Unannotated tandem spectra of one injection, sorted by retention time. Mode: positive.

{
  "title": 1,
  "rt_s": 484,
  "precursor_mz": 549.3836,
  "x": [549.3841, 546.4135, 547.3686, 547.4161, 337.1067, 338.1049, 381.1931, 232.1374, 233.0828, 545.4158, 421.2306, 151.1123, 171.0610, 233.0614],
  "height": [100, 21, 9, 7, 5, 2, 1, 1, 1, 1, 1, 1, 1, 1]
}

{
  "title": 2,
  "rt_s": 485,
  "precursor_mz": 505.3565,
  "x": [505.3578, 502.3865, 503.3854, 503.3402, 337.1670, 186.0909, 101.0631, 501.3836, 377.1975, 156.0767, 107.0892, 113.1007],
  "height": [100, 31, 9, 4, 2, 2, 1, 1, 1, 1, 1, 1]
}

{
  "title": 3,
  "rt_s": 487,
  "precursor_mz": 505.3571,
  "x": [505.3569, 502.3870, 503.3882, 503.3409, 501.3818, 119.0878, 101.0611, 337.1647, 503.2835, 279.2460, 113.0648, 199.0995, 107.0877],
  "height": [100, 96, 29, 8, 4, 2, 2, 1, 1, 1, 1, 1, 1]
}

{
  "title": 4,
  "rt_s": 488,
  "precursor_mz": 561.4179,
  "x": [559.3902, 117.0934, 175.1342, 325.2011, 261.1126, 163.0799, 87.0464, 157.1247, 99.0815, 108.0884, 558.3455, 105.0327, 137.1082, 115.0754],
  "height": [100, 20, 12, 12, 7, 6, 5, 5, 4, 3, 3, 3, 3, 3]
}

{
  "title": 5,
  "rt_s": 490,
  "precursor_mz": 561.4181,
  "x": [559.3878, 559.4170, 117.0931, 87.0467, 325.2029, 175.1358, 157.1257, 99.0818, 261.1129, 79.0672, 261.1479, 115.0760, 558.3713, 233.1794],
  "height": [100, 85, 35, 30, 21, 18, 15, 12, 11, 8, 7, 7, 6, 6]
}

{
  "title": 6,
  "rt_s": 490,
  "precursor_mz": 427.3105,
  "x": [425.2928, 427.3089, 145.1051, 93.0727, 109.1036, 187.1514, 95.0878, 133.1027, 135.1202, 213.1672, 180.9902, 409.3188, 121.1058],
  "height": [100, 60, 3, 3, 3, 3, 2, 2, 2, 2, 2, 2, 2]
}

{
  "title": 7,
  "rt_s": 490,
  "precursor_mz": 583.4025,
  "x": [583.4005, 267.1602, 580.8916, 581.4065, 133.0900, 580.3944, 117.0921, 389.2555, 149.0636, 581.3512, 125.0014, 157.1042, 447.3012, 365.1387],
  "height": [100, 3, 3, 3, 3, 3, 2, 2, 2, 2, 2, 1, 1, 1]
}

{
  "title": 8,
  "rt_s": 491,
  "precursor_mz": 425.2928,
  "x": [425.2929, 180.9922, 152.9970, 162.9811, 198.9995, 95.0896, 145.1010, 135.1222, 134.9848, 181.9967, 133.1023, 141.0217, 93.0726, 123.0077],
  "height": [100, 11, 5, 5, 1, 1, 1, 1, 1, 1, 1, 1, 1, 1]
}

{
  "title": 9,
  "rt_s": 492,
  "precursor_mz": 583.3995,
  "x": [583.4028, 133.0876, 89.0627, 580.3833, 581.4062, 117.0927, 267.1611, 337.1091, 85.1030, 277.0820, 149.0644, 580.8928, 295.0891, 389.2558],
  "height": [100, 4, 3, 3, 3, 3, 3, 2, 2, 2, 2, 2, 2, 2]
}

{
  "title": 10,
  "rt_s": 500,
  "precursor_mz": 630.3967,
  "x": [630.3939, 325.2032, 445.3244, 89.0623, 125.0015, 367.1133, 627.4160, 411.1404, 627.4536, 401.2865, 489.3433, 455.1682, 133.0889, 326.2062],
  "height": [100, 19, 14, 10, 9, 9, 7, 6, 6, 6, 6, 6, 5, 5]
}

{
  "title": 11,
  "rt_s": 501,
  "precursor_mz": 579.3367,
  "x": [262.9982, 180.9915, 235.0022, 577.3903, 437.2344, 244.9861, 357.2636, 319.0612, 216.9936, 199.0030, 219.0079, 162.9815, 152.9961, 264.0001],
  "height": [100, 48, 41, 34, 22, 19, 17, 14, 11, 11, 11, 9, 9, 9]
}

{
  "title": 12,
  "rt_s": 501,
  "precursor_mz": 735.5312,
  "x": [735.5325, 184.0759, 556.4614, 732.4590, 733.4659, 733.5286, 133.0878, 177.1139, 732.5615, 89.0606, 557.4615, 71.0880, 213.0553, 717.5007],
  "height": [100, 12, 5, 5, 3, 3, 3, 2, 2, 2, 2, 1, 1, 1]
}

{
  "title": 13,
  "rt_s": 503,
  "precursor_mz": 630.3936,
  "x": [630.3931, 325.2022, 533.3756, 489.3452, 627.4379, 367.1184, 411.1403, 455.1673, 133.0855, 471.3342, 125.0010, 445.3174, 621.4299, 499.1974],
  "height": [100, 12, 10, 8, 7, 7, 7, 7, 7, 6, 6, 6, 6, 5]
}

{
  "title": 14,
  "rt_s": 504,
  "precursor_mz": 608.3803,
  "x": [608.3787, 605.4533, 445.3210, 489.3473, 367.1156, 411.1434, 209.0587, 323.0874, 455.1709, 125.0012, 559.3928, 533.3784, 417.2426, 401.2908],
  "height": [100, 11, 10, 10, 9, 8, 8, 7, 7, 6, 6, 6, 5, 5]
}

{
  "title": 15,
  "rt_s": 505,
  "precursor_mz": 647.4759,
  "x": [647.4781, 337.1093, 338.1113, 644.4005, 645.4171, 133.0873, 85.1023, 169.0287, 645.3606, 89.0619, 499.1984, 644.4670, 507.2870, 455.1692],
  "height": [100, 61, 7, 5, 3, 3, 3, 3, 2, 2, 2, 2, 2, 1]
}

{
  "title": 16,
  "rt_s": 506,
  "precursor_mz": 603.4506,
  "x": [603.4515, 601.3165, 315.0998, 527.2495, 545.2535, 117.0922, 447.2991, 179.0690, 259.0375, 505.3386, 365.1424, 389.2552, 600.3807, 499.2523],
  "height": [100, 19, 8, 4, 4, 3, 3, 3, 3, 3, 3, 3, 2, 2]
}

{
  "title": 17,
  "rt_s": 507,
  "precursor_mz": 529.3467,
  "x": [251.0577, 223.0619, 177.0565, 179.0722, 269.0677, 205.0504, 241.0731, 207.0662, 252.0607, 279.1251, 169.0515, 195.0673, 224.0656, 325.1319],
  "height": [100, 80, 44, 31, 21, 18, 18, 17, 16, 12, 11, 11, 11, 10]
}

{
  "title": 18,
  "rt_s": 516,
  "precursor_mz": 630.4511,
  "x": [117.0921, 175.1354, 447.2963, 505.3369, 389.2508, 325.2045, 621.4277, 627.4374, 233.1785, 563.3813, 313.2007, 627.3824, 157.1067, 628.4638],
  "height": [100, 58, 44, 38, 35, 32, 29, 28, 25, 25, 25, 21, 20, 16]
}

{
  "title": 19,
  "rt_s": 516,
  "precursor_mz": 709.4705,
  "x": [709.4703, 365.1389, 401.2915, 323.0893, 357.2645, 707.4948, 366.1423, 339.2539, 445.3159, 402.2978, 706.3945, 184.0752, 707.4023, 279.0626],
  "height": [100, 20, 13, 10, 8, 5, 4, 3, 3, 3, 3, 2, 2, 2]
}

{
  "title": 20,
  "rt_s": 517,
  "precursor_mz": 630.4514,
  "x": [117.0923, 447.2970, 389.2557, 175.1340, 621.4266, 505.3413, 563.3805, 627.4455, 313.2006, 331.2129, 325.2040, 255.1574, 115.0774, 233.1768],
  "height": [100, 55, 51, 49, 42, 40, 36, 34, 29, 27, 26, 24, 22, 22]
}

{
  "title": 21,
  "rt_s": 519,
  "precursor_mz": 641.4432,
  "x": [641.4427, 325.2031, 337.1086, 389.2533, 639.3831, 117.0922, 169.0297, 125.0009, 503.3096, 133.0880, 638.4025, 187.0376, 639.4456, 303.1435],
  "height": [100, 13, 10, 3, 3, 3, 2, 2, 2, 2, 2, 2, 2, 2]
}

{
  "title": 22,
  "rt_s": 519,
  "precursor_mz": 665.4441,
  "x": [665.4440, 357.2648, 663.4687, 401.2924, 437.2317, 663.3976, 279.0628, 313.2399, 365.1384, 323.0915, 358.2698, 325.2016, 419.2222, 295.2292],
  "height": [100, 15, 7, 7, 5, 5, 5, 5, 5, 4, 4, 4, 4, 2]
}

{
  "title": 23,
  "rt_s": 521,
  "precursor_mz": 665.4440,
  "x": [665.4445, 357.2650, 365.1397, 663.4740, 401.2880, 313.2360, 325.2019, 437.2320, 279.0629, 323.0880, 358.2682, 663.4129, 146.9830, 393.2050],
  "height": [100, 19, 6, 6, 5, 4, 4, 4, 4, 4, 3, 3, 2, 2]
}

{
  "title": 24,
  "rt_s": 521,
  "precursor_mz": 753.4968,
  "x": [753.4970, 401.2944, 323.0902, 751.5299, 357.2636, 445.3167, 279.0648, 367.1174, 463.2500, 437.2366, 750.5532, 339.2523, 402.2975, 481.2605],
  "height": [100, 8, 7, 5, 4, 4, 3, 2, 2, 2, 2, 2, 2, 2]
}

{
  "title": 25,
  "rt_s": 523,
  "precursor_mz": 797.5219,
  "x": [797.5234, 184.0742, 401.2906, 323.0883, 445.3186, 367.1173, 795.5539, 446.3216, 357.2657, 402.2963, 489.3444, 383.2787, 507.2728, 777.5546],
  "height": [100, 8, 7, 7, 5, 4, 3, 2, 2, 2, 2, 2, 2, 2]
}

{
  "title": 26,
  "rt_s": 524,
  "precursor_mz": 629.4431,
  "x": [115.0769, 627.4410, 325.2021, 626.8801, 387.2401, 445.2801, 626.3770, 311.1841, 173.1176, 329.1939, 267.0146, 626.9285, 626.4254, 627.3824],
  "height": [100, 45, 35, 23, 22, 20, 19, 15, 14, 14, 13, 13, 13, 13]
}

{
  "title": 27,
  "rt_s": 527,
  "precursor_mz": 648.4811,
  "x": [337.1088, 338.1130, 117.0928, 175.1337, 645.4963, 157.1250, 99.0822, 646.4988, 108.0866, 233.1758, 87.0452, 137.1077, 645.4267, 339.1167],
  "height": [100, 17, 13, 11, 10, 6, 5, 5, 5, 4, 4, 3, 2, 2]
}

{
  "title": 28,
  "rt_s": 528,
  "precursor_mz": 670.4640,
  "x": [670.4647, 667.5192, 667.4505, 365.1392, 668.5176, 117.0933, 325.2003, 175.1342, 447.2940, 505.3446, 668.4488, 157.1041, 186.1255, 621.4222],
  "height": [100, 9, 5, 5, 4, 3, 3, 2, 2, 2, 2, 1, 1, 1]
}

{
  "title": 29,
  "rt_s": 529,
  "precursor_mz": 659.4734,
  "x": [175.1352, 117.0929, 389.2558, 447.2973, 563.3820, 505.3419, 233.1774, 621.4268, 643.4583, 331.2108, 99.0824, 313.2006, 157.1234, 657.4650],
  "height": [100, 95, 65, 56, 51, 47, 39, 35, 29, 25, 23, 22, 21, 20]
}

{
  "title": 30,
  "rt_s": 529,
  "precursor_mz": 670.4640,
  "x": [670.4645, 667.5149, 667.4564, 407.2069, 365.1390, 117.0922, 175.1350, 325.2026, 668.5148, 389.2513, 505.3346, 447.3006, 563.3821, 621.4232],
  "height": [100, 5, 4, 4, 3, 3, 2, 2, 2, 2, 2, 2, 2, 1]
}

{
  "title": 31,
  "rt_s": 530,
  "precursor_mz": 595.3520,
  "x": [595.3534, 593.3396, 539.2890, 537.2722, 199.1353, 592.4145, 465.2166, 139.1128, 540.2887, 133.0895, 538.2775, 489.3426, 239.1515, 169.0260],
  "height": [100, 34, 8, 6, 6, 4, 3, 3, 3, 3, 3, 2, 2, 2]
}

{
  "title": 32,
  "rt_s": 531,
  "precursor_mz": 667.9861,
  "x": [665.4437, 666.4476, 357.2663, 313.2392, 365.1357, 117.0921, 279.0641, 325.2021, 278.9929, 407.2083, 505.3443, 233.1796, 393.2046, 447.3001],
  "height": [100, 38, 14, 10, 8, 7, 7, 6, 6, 6, 5, 5, 5, 5]
}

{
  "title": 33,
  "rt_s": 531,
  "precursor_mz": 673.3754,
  "x": [670.4633, 670.9662, 671.4692, 673.3764, 407.2086, 669.9614, 617.3124, 408.2125, 670.8528, 365.1427, 543.2410, 499.2492, 618.3239],
  "height": [100, 81, 39, 28, 12, 5, 4, 2, 2, 2, 1, 1, 1]
}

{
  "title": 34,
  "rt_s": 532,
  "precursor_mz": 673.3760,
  "x": [670.4646, 670.9659, 673.3755, 671.4673, 407.2077, 669.9622, 408.2141, 617.3149, 543.2388, 618.3168, 365.1384, 669.4587, 487.1770, 499.2510],
  "height": [100, 76, 55, 36, 26, 8, 7, 6, 3, 3, 2, 2, 2, 1]
}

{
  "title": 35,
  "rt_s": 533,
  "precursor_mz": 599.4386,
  "x": [597.4382, 596.4533, 85.1041, 365.1381, 231.0662, 596.3637, 443.3414, 269.0266, 125.0010, 315.1062, 133.0893, 187.0387, 261.1125, 89.0604],
  "height": [100, 24, 16, 12, 11, 10, 9, 8, 8, 7, 7, 7, 7, 7]
}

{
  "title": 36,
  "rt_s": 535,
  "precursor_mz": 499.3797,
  "x": [499.3813, 459.3276, 460.3319, 497.3661, 261.1168, 461.3339, 209.1156, 241.0755, 381.2796, 135.1209, 496.3466],
  "height": [100, 31, 6, 6, 1, 1, 1, 1, 1, 1, 1]
}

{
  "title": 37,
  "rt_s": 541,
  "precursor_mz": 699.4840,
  "x": [699.4843, 117.0926, 447.2984, 505.3394, 389.2530, 175.1342, 233.1759, 697.4800, 621.4249, 563.3745, 186.1247, 331.2120, 115.0771, 157.1043],
  "height": [100, 3, 3, 3, 2, 2, 2, 2, 2, 2, 1, 1, 1, 1]
}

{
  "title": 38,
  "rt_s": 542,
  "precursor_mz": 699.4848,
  "x": [699.4835, 447.2978, 389.2533, 117.0919, 175.1356, 505.3384, 563.3839, 157.1048, 621.4227, 186.1277, 331.2148, 233.1760, 157.1220, 622.4272],
  "height": [100, 4, 3, 3, 2, 2, 2, 2, 2, 2, 1, 1, 1, 1]
}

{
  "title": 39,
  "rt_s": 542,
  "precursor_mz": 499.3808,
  "x": [499.3800, 497.3658, 261.1100],
  "height": [100, 12, 2]
}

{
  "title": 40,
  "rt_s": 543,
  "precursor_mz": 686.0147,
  "x": [447.2970, 389.2544, 117.0925, 175.1335, 505.3395, 563.3802, 621.4220, 233.1758, 679.4645, 115.0765, 313.2018, 157.1053, 157.1238, 331.2141],
  "height": [100, 88, 82, 81, 65, 46, 39, 39, 36, 34, 31, 27, 26, 25]
}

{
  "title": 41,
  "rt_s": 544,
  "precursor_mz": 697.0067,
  "x": [447.2994, 175.1345, 693.4614, 694.4648, 695.4674, 505.3366, 389.2526, 233.1753, 117.0912, 186.1260, 115.0761, 621.4238, 563.3808, 679.4639],
  "height": [100, 97, 94, 94, 69, 67, 65, 65, 63, 60, 59, 57, 53, 44]
}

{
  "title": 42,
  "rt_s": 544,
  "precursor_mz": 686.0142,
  "x": [115.0764, 117.0924, 447.2974, 175.1346, 389.2539, 563.3827, 505.3401, 679.4667, 621.4211, 313.1997, 157.1230, 233.1780, 371.2412, 157.1064],
  "height": [100, 92, 84, 81, 73, 53, 48, 47, 38, 38, 32, 31, 26, 24]
}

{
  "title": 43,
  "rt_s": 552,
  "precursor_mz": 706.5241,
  "x": [365.1388, 117.0924, 702.9601, 175.1344, 108.0873, 703.4641, 703.5366, 157.1232, 115.0767, 366.1432, 99.0811, 651.3422, 233.1759, 87.0460],
  "height": [100, 41, 41, 34, 32, 27, 26, 26, 22, 20, 14, 14, 14, 13]
}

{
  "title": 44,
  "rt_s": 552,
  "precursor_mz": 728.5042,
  "x": [728.5058, 724.9760, 725.4892, 389.2570, 725.8421, 117.0920, 447.2956, 175.1348, 505.3351, 186.1275, 726.1740, 563.3799, 725.9759, 726.5023],
  "height": [100, 8, 7, 4, 4, 3, 3, 3, 3, 3, 3, 2, 2, 2]
}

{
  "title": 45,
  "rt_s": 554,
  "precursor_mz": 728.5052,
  "x": [728.5056, 725.4889, 117.0924, 447.2947, 724.9756, 505.3408, 389.2542, 725.8393, 563.3813, 175.1346, 186.1262, 621.4254, 726.1746, 157.1050],
  "height": [100, 3, 3, 3, 3, 2, 2, 2, 2, 2, 2, 2, 1, 1]
}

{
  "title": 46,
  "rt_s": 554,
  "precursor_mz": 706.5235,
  "x": [365.1380, 117.0922, 175.1337, 108.0879, 703.4646, 157.1243, 87.0462, 702.9624, 115.0766, 137.1077, 233.1760, 99.0820, 366.1410, 291.2194],
  "height": [100, 60, 54, 41, 31, 29, 27, 25, 24, 22, 18, 18, 14, 10]
}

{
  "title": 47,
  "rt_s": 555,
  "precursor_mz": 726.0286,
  "x": [724.4793, 723.4846, 117.0923, 447.2961, 723.4010, 175.1343, 563.3820, 389.2532, 505.3368, 621.4229, 679.4682, 724.4068, 233.1760, 157.1047],
  "height": [100, 82, 59, 57, 55, 51, 49, 45, 45, 43, 33, 32, 29, 27]
}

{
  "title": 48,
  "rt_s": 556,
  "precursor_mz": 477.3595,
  "x": [477.3593, 476.4100, 477.2802],
  "height": [100, 5, 5]
}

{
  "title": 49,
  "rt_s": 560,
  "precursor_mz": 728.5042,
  "x": [728.5032, 725.8394, 725.5014, 726.1764, 726.4964, 725.4164, 570.4750, 115.0753, 505.3393, 447.2923, 621.4229, 563.3775, 726.9858, 679.4597],
  "height": [100, 15, 15, 9, 7, 5, 4, 4, 4, 3, 3, 3, 2, 2]
}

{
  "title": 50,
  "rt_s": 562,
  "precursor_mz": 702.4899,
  "x": [365.1390, 87.0455, 417.2487, 699.4846, 117.0917, 203.1299, 115.0770, 175.1351, 99.0816, 475.2930, 184.0738, 341.1966, 233.1774, 359.2043],
  "height": [100, 72, 28, 27, 27, 22, 21, 19, 17, 15, 15, 14, 14, 14]
}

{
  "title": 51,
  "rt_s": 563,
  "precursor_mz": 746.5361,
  "x": [175.1337, 447.2957, 117.0922, 389.2537, 563.3769, 505.3365, 621.4210, 186.1252, 679.4670, 233.1769, 115.0762, 157.1238, 313.1995, 157.1049],
  "height": [100, 91, 88, 79, 75, 67, 58, 48, 47, 43, 37, 32, 32, 31]
}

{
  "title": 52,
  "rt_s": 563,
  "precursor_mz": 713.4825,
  "x": [713.4805, 108.0874, 87.0454, 117.0925, 175.1354, 690.9736, 690.4750, 447.3002, 679.4676, 710.4507, 186.1249, 505.3367, 563.3868, 389.2521],
  "height": [100, 5, 4, 4, 4, 4, 4, 4, 3, 3, 3, 3, 3, 3]
}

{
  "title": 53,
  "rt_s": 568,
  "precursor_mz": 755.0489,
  "x": [447.2962, 505.3366, 389.2551, 117.0921, 175.1339, 563.3818, 621.4233, 186.1258, 115.0766, 679.4634, 233.1769, 157.1048, 157.1236, 331.2104],
  "height": [100, 80, 77, 74, 74, 72, 68, 55, 53, 52, 42, 40, 40, 39]
}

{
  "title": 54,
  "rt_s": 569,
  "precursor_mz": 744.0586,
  "x": [117.0924, 115.0764, 447.2975, 389.2537, 175.1339, 563.3814, 505.3374, 621.4205, 679.4638, 742.5045, 737.5062, 157.1232, 233.1756, 313.2001],
  "height": [100, 90, 83, 73, 64, 63, 60, 46, 42, 40, 33, 31, 31, 29]
}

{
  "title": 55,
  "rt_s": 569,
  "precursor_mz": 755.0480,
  "x": [117.0924, 505.3381, 175.1344, 447.2944, 563.3807, 115.0767, 186.1258, 389.2538, 621.4207, 233.1749, 679.4624, 737.5123, 157.1039, 753.4944],
  "height": [100, 85, 73, 67, 63, 63, 57, 53, 50, 43, 41, 38, 36, 34]
}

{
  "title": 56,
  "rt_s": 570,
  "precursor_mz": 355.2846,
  "x": [355.2837, 354.4136, 355.4151, 354.3770],
  "height": [100, 14, 12, 8]
}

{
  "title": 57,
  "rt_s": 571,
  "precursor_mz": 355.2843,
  "x": [355.2844, 353.2305],
  "height": [100, 5]
}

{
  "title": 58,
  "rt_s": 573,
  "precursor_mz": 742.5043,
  "x": [742.5011, 115.0771, 117.0922, 175.1340, 447.2932, 621.4191, 389.2538, 387.2394, 445.2824, 679.4606, 87.0462, 737.5104, 417.2467, 157.1254],
  "height": [100, 7, 5, 4, 4, 3, 3, 3, 3, 3, 3, 3, 2, 2]
}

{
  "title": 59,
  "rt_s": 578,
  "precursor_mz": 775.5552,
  "x": [117.0922, 447.2955, 175.1337, 505.3369, 389.2529, 621.4196, 563.3810, 679.4643, 115.0762, 233.1762, 157.1230, 737.5079, 186.1256, 157.1045],
  "height": [100, 89, 81, 81, 74, 60, 58, 47, 45, 44, 41, 37, 33, 32]
}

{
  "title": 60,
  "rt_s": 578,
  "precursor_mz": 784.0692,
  "x": [117.0921, 447.2953, 175.1343, 505.3376, 563.3795, 389.2523, 621.4240, 679.4663, 233.1765, 737.5073, 186.1253, 157.1229, 157.1049, 115.0767],
  "height": [100, 91, 89, 85, 85, 79, 77, 61, 57, 55, 53, 42, 42, 32]
}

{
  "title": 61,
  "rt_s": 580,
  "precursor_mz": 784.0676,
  "x": [117.0923, 505.3376, 447.2970, 563.3781, 389.2532, 175.1337, 621.4241, 679.4641, 186.1258, 157.1043, 233.1766, 115.0759, 737.5066, 157.1217],
  "height": [100, 84, 79, 77, 73, 67, 62, 56, 50, 43, 41, 40, 36, 35]
}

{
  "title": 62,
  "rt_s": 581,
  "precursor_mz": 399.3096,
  "x": [399.3107, 396.4591, 397.4595, 115.9667, 117.9585, 261.1205],
  "height": [100, 15, 7, 6, 3, 2]
}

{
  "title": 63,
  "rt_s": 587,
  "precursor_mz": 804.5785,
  "x": [117.0923, 447.2966, 175.1336, 563.3797, 505.3369, 389.2540, 679.4660, 621.4230, 157.1230, 737.5092, 186.1253, 233.1766, 157.1045, 115.0757],
  "height": [100, 66, 64, 58, 55, 53, 48, 41, 40, 39, 39, 34, 32, 28]
}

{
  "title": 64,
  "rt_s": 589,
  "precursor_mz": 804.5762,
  "x": [117.0920, 175.1339, 447.2958, 505.3380, 563.3795, 679.4636, 389.2527, 621.4216, 157.1234, 233.1755, 737.5082, 115.0768, 186.1249, 795.5507],
  "height": [100, 85, 84, 69, 65, 56, 55, 54, 48, 47, 40, 35, 33, 31]
}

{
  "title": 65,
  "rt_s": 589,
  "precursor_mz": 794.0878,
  "x": [175.1339, 117.0923, 108.0872, 115.0762, 157.1239, 233.1754, 137.1082, 87.0454, 99.0820, 166.1283, 291.2172, 101.0971, 367.2683, 425.3164],
  "height": [100, 92, 70, 53, 45, 44, 40, 38, 27, 19, 16, 12, 8, 8]
}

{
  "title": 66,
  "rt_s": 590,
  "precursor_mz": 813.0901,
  "x": [505.3381, 447.2942, 621.4224, 563.3782, 175.1336, 117.0920, 679.4683, 389.2520, 186.1251, 115.0765, 233.1750, 795.5490, 737.5076, 157.1054],
  "height": [100, 98, 93, 92, 82, 82, 71, 71, 65, 58, 58, 54, 51, 50]
}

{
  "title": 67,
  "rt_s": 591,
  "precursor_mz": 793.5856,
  "x": [117.0920, 108.0871, 175.1337, 115.0760, 157.1231, 137.1080, 87.0456, 233.1754, 99.0816, 166.1283, 367.2699, 101.0974, 118.0954, 349.2598],
  "height": [100, 72, 71, 48, 41, 38, 34, 29, 22, 14, 13, 10, 9, 8]
}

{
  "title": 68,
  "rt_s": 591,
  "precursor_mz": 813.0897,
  "x": [117.0918, 505.3372, 447.2957, 621.4203, 563.3795, 175.1343, 389.2521, 679.4644, 737.5084, 186.1246, 157.1046, 233.1759, 157.1217, 564.3821],
  "height": [100, 98, 83, 79, 74, 70, 67, 57, 57, 53, 53, 41, 41, 41]
}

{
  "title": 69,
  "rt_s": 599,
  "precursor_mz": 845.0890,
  "x": [845.0901, 843.5816, 447.2952, 505.3380, 563.3779, 389.2530, 621.4197, 117.0909, 679.4599, 233.1762, 737.5045, 186.1252, 157.1224, 795.5466],
  "height": [100, 10, 6, 6, 6, 5, 5, 5, 5, 4, 4, 3, 3, 3]
}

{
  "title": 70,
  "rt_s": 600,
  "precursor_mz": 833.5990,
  "x": [447.2966, 117.0917, 175.1336, 505.3382, 563.3802, 233.1757, 679.4658, 389.2534, 115.0756, 157.1236, 621.4227, 737.5068, 186.1259, 331.2095],
  "height": [100, 97, 84, 75, 73, 67, 60, 59, 54, 49, 46, 45, 45, 36]
}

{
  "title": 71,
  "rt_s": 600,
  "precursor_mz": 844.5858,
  "x": [844.5889, 117.0923, 447.2953, 389.2537, 563.3782, 505.3356, 621.4227, 679.4615, 175.1342, 186.1247, 737.5057, 157.1055, 115.0759, 99.0809],
  "height": [100, 7, 6, 6, 5, 5, 5, 4, 4, 4, 4, 3, 3, 3]
}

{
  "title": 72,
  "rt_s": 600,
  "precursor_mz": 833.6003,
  "x": [117.0923, 175.1336, 505.3373, 447.2961, 389.2518, 563.3790, 621.4207, 233.1772, 157.1223, 679.4641, 737.5073, 115.0772, 186.1256, 795.5502],
  "height": [100, 98, 79, 72, 72, 63, 60, 57, 51, 49, 47, 45, 36, 34]
}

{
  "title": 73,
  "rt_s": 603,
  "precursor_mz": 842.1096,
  "x": [175.1346, 117.0920, 563.3766, 505.3380, 679.4653, 447.2940, 389.2530, 621.4211, 737.5105, 157.1219, 795.5482, 115.0761, 157.1054, 186.1261],
  "height": [100, 94, 93, 92, 88, 85, 83, 80, 67, 54, 53, 51, 49, 48]
}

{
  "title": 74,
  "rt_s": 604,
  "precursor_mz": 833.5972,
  "x": [117.0921, 447.2952, 175.1335, 505.3364, 563.3786, 621.4197, 389.2527, 679.4682, 737.5054, 157.1229, 830.0711, 233.1760, 115.0760, 795.5486],
  "height": [100, 80, 73, 67, 62, 59, 54, 52, 48, 48, 47, 44, 35, 35]
}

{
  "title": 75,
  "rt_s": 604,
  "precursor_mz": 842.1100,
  "x": [175.1332, 447.2953, 505.3362, 621.4203, 117.0923, 389.2528, 679.4594, 563.3781, 157.1220, 186.1257, 737.5071, 233.1754, 795.5463, 157.1051],
  "height": [100, 98, 97, 89, 87, 87, 71, 69, 59, 55, 53, 52, 50, 46]
}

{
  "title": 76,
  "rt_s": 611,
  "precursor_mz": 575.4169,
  "x": [575.4162, 337.1072, 447.2942, 117.0927, 175.1350, 87.0460, 261.1122, 563.3835, 108.0889, 389.2558, 115.0757, 505.3365, 233.1771, 365.1312],
  "height": [100, 18, 17, 16, 15, 14, 11, 11, 10, 9, 9, 8, 7, 7]
}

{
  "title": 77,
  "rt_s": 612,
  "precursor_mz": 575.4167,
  "x": [575.4160, 117.0928, 108.0865, 175.1335, 447.2957, 157.1233, 337.1055, 389.2572, 505.3397, 563.3757, 115.0771, 87.0449, 99.0796, 331.2104],
  "height": [100, 26, 25, 20, 20, 18, 17, 17, 15, 12, 12, 12, 11, 10]
}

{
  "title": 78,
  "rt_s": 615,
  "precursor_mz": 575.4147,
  "x": [575.4161, 108.0870, 117.0918, 175.1335, 87.0456, 157.1239, 447.2929, 389.2515, 115.0764, 505.3366, 99.0816, 233.1732, 337.1046, 137.1080],
  "height": [100, 72, 61, 52, 52, 44, 44, 40, 40, 34, 34, 23, 22, 21]
}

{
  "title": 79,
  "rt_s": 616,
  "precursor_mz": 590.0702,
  "x": [590.0693, 174.0733, 203.0932, 232.1142, 249.0662, 389.2529, 447.2988, 247.0504, 563.3787, 307.1050, 505.3372, 155.0782, 539.2783, 261.1346],
  "height": [100, 10, 9, 9, 7, 5, 5, 5, 5, 4, 4, 4, 4, 4]
}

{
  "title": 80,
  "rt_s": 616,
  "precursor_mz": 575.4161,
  "x": [575.4160, 108.0869, 117.0921, 447.2951, 157.1238, 87.0458, 505.3375, 175.1340, 115.0759, 99.0815, 389.2504, 563.3824, 233.1752, 137.1080],
  "height": [100, 74, 69, 54, 44, 41, 37, 37, 36, 33, 29, 25, 19, 18]
}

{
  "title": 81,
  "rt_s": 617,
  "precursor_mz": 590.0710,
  "x": [590.0687, 174.0736, 203.0953, 232.1147, 249.0633, 261.1379, 155.0789, 563.3764, 209.0318, 175.0712, 447.2920, 505.3359, 233.1123, 389.2522],
  "height": [100, 12, 12, 12, 9, 7, 6, 6, 5, 5, 5, 5, 5, 5]
}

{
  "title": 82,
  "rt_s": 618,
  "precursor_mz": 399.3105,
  "x": [399.3089, 396.4201, 397.4278, 397.3516, 200.2027, 115.9639, 256.2625, 163.0711, 163.1494, 135.9717, 74.0612, 247.9292, 145.1017, 172.1693],
  "height": [100, 35, 16, 6, 5, 4, 3, 3, 2, 2, 2, 2, 2, 2]
}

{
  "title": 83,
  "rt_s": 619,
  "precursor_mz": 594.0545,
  "x": [590.7391, 591.0725, 590.4027, 174.0735, 203.0944, 591.4016, 423.1917, 249.0628, 447.2907, 175.0710, 232.1143, 563.3834, 365.1505, 505.3432],
  "height": [100, 45, 38, 31, 20, 18, 17, 15, 14, 14, 14, 13, 12, 12]
}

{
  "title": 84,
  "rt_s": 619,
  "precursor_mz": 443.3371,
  "x": [443.3360, 389.1708, 315.0962, 259.0350, 333.1064, 179.0672, 441.3230, 177.0313],
  "height": [100, 9, 7, 6, 5, 4, 4, 3]
}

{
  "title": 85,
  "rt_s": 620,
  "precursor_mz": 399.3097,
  "x": [399.3095, 396.4203, 397.4256, 115.9653, 172.1684, 397.2984, 133.9752, 397.3478, 256.2626, 161.0989, 331.9503],
  "height": [100, 50, 20, 8, 6, 4, 4, 4, 3, 3, 2]
}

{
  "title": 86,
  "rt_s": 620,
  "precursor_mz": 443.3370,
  "x": [443.3355, 389.1776, 315.1001, 259.0345, 333.1070],
  "height": [100, 5, 5, 3, 2]
}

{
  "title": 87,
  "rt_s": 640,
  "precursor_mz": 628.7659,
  "x": [628.7631, 174.0729, 232.1143, 203.0926, 621.4218, 505.3384, 117.0920, 249.0632, 447.2958, 563.3773, 389.2489, 204.0931, 175.1338, 261.1371],
  "height": [100, 15, 13, 11, 10, 8, 8, 7, 7, 7, 6, 6, 6, 6]
}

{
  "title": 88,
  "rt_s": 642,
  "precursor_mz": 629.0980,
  "x": [629.0983, 249.0637, 232.1144, 174.0728, 117.0921, 563.3776, 447.2925, 204.0923, 505.3364, 175.0723, 261.1346, 389.2530, 203.0944, 621.4192],
  "height": [100, 8, 8, 8, 8, 8, 8, 7, 7, 7, 7, 7, 6, 6]
}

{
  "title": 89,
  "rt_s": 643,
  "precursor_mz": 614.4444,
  "x": [108.0866, 117.0924, 175.1341, 115.0764, 157.1225, 447.2959, 389.2517, 505.3363, 137.1081, 233.1751, 87.0457, 99.0819, 563.3788, 186.1246],
  "height": [100, 74, 60, 56, 51, 46, 46, 45, 45, 43, 42, 33, 29, 25]
}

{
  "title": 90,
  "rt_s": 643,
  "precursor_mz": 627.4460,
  "x": [624.0371, 232.1145, 174.0728, 203.0934, 249.0642, 155.0786, 505.3380, 117.0919, 447.2948, 625.0341, 389.2483, 621.4190, 563.3781, 261.1354],
  "height": [100, 28, 25, 23, 19, 18, 17, 16, 16, 16, 15, 14, 14, 12]
}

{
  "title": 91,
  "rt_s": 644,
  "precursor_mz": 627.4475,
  "x": [624.0369, 232.1149, 203.0938, 174.0722, 261.1357, 447.2950, 389.2521, 625.0401, 249.0636, 505.3338, 204.0898, 563.3772, 233.1132, 175.0698],
  "height": [100, 40, 32, 32, 22, 20, 18, 17, 15, 15, 15, 15, 14, 14]
}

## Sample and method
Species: Homo sapiens
MS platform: maXis
Preparation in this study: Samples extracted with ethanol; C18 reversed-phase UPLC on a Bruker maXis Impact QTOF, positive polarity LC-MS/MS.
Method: C18 RP-UPLC maXis Impact positive mode
Clinical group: healthy late preterm infant
Material: feces
Tags: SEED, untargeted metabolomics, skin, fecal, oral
